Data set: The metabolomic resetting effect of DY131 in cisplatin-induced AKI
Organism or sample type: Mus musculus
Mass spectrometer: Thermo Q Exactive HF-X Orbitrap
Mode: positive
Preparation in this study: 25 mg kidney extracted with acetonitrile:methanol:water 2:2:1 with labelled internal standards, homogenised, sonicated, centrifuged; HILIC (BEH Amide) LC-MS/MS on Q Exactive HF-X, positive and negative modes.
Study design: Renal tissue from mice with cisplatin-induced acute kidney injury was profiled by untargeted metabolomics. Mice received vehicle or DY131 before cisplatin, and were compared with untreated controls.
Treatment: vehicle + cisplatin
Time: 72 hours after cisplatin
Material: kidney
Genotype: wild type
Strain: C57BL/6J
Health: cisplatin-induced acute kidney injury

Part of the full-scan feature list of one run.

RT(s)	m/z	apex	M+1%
454	241.0	2.3e6	6
454	186.1	1.4e6	6
454	608.1	6.6e5	21
454	144.1	5.8e5	-
454	262.1	4.8e5	26
456	664.1	4.1e5	27
462	246.1	9.2e5	-
463	247.1	9.3e6	10
463	136.1	3.1e6	-
463	302.1	4.4e5	7
463	284.1	4.2e5	-
464	489.1	2.4e6	17
464	345.1	2.1e6	10
464	180.1	1.4e6	-
464	363.1	4.5e5	-
468	137.0	1.4e6	-
468	349.1	8.6e5	9
470	122.1	4.9e5	-
471	237.1	4.2e5	14
472	277.1	1.5e6	12
473	223.1	6.2e5	-
477	112.1	9.4e5	-
478	324.1	5.2e5	9
480	428.0	6.4e5	10
481	234.1	1.7e6	11
483	277.1	9.3e6	10
484	142.0	9.1e6	2
484	283.0	5.5e5	-
488	223.1	1.1e6	9
491	291.1	4.9e5	-
493	247.1	5.9e6	10
497	184.1	1.2e8	5
497	206.1	7.4e5	-
497	125.0	7.3e5	-
498	262.0	4.6e6	4
498	367.1	3.1e6	11
499	86.1	4.4e5	-
500	286.1	5.0e5	13
505	304.1	4.4e5	-
509	203.1	6.2e5	-
517	234.1	6.9e5	12
526	242.6	2.5e6	3
526	243.1	6.1e5	-
530	175.1	1.0e7	6
537	156.1	1.4e6	-
537	170.1	1.1e6	-
538	147.1	3.6e6	6
538	130.1	1.6e6	6
538	84.1	5.6e5	9
540	189.2	9.6e6	9
541	260.2	5.3e5	11
546	161.1	7.4e5	-
548	246.2	6.2e6	12
552	357.2	6.3e5	19
590	184.1	6.3e5	-
596	226.2	7.6e5	13
597	208.2	5.0e5	24
598	169.1	5.8e5	-
637	806.6	4.3e5	50
637	792.6	4.1e5	50
